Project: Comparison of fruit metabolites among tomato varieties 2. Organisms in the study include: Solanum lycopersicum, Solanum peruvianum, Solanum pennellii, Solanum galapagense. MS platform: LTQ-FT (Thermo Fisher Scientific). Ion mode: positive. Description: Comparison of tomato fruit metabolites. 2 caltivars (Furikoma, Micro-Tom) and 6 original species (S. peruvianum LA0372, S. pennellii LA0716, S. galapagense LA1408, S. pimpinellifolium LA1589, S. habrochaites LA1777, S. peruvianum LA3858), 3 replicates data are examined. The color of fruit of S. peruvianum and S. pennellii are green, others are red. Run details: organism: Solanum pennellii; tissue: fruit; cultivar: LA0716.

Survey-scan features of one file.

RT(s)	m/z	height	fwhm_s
450	381.034	1.7e4	11
451	235.180	1.7e5	13
451	210.060	3.0e4	6
453	906.425	2.0e4	28
453	195.087	1.9e4	27
454	249.206	5.4e4	88
454	234.060	2.7e4	10
454	376.041	1.8e4	57
454	266.232	1.3e4	36
454	115.087	1.2e4	26
456	379.038	4.6e4	94
456	1495.759	1.6e4	18
458	235.181	1.4e5	10
459	409.019	4.8e4	58
459	404.034	3.1e4	32
459	309.997	1.1e4	24
461	438.980	3.4e4	74
461	619.056	1.4e4	12
463	210.061	9.0e4	12
463	238.092	1.6e4	13
464	423.017	1.3e5	31
464	402.087	5.5e4	24
464	823.033	1.2e4	66
466	234.061	1.1e5	10
466	437.972	1.8e4	45
466	457.279	1.2e4	28
468	235.180	1.2e5	14
468	385.061	5.9e4	12
468	193.034	5.2e4	7
468	631.007	2.1e4	102
468	599.057	1.6e4	80
468	786.141	1.5e4	54
468	245.077	1.1e4	49
470	210.061	9.6e4	23
471	238.092	1.9e4	16
471	376.042	1.4e4	13
471	770.117	1.3e4	43
473	500.048	3.5e4	64
475	195.088	1.7e4	25
479	230.990	1.4e5	20
484	193.034	1.1e5	24
484	423.017	8.8e4	9
484	1249.179	2.7e4	36
484	1345.693	1.1e4	18
486	769.114	5.5e4	43
486	235.064	2.5e4	20
488	235.180	1.1e5	22
488	385.061	9.3e4	11
488	1153.668	3.0e4	32
490	1153.166	4.5e4	34
490	596.562	1.2e4	43
490	381.035	1.1e4	7
491	577.088	3.0e4	47
491	168.065	1.3e4	27
491	1345.191	1.2e4	25
491	232.988	1.1e4	32
493	238.092	2.0e4	14
493	1250.182	1.8e4	34
493	204.087	1.6e4	31
495	193.034	1.1e5	18
495	385.061	9.5e4	22
495	210.061	8.6e4	29
495	236.184	1.9e4	14
497	404.035	2.8e4	39
497	692.074	1.6e4	66
497	286.103	1.1e4	41
500	235.064	1.6e4	20
500	381.035	1.1e4	13
502	230.990	1.4e5	63
502	407.043	1.4e4	59
504	596.061	3.0e4	64
504	230.992	1.2e4	58
506	193.034	7.3e4	25
506	402.088	4.8e4	32
506	377.041	4.3e4	16
506	801.306	2.1e4	123
506	788.087	1.3e4	47
508	207.159	1.4e4	21
508	198.185	1.3e4	36
508	286.103	1.1e4	7
509	604.047	1.1e4	34
511	294.264	1.9e4	23
511	500.549	1.4e4	52
513	409.019	4.5e4	24
515	609.270	4.7e4	69
515	381.035	1.2e4	13
516	234.061	1.3e5	23
516	402.088	4.5e4	54
516	601.046	2.3e4	109
518	308.021	1.4e4	61
518	204.087	1.2e4	78
520	245.077	1.3e4	16
522	235.180	1.5e5	32
522	266.232	1.4e4	25
523	198.185	1.4e4	7
525	235.181	1.5e5	9
525	407.043	1.3e4	17
527	195.088	1.6e4	26
527	207.159	1.5e4	9
529	235.180	1.5e5	16
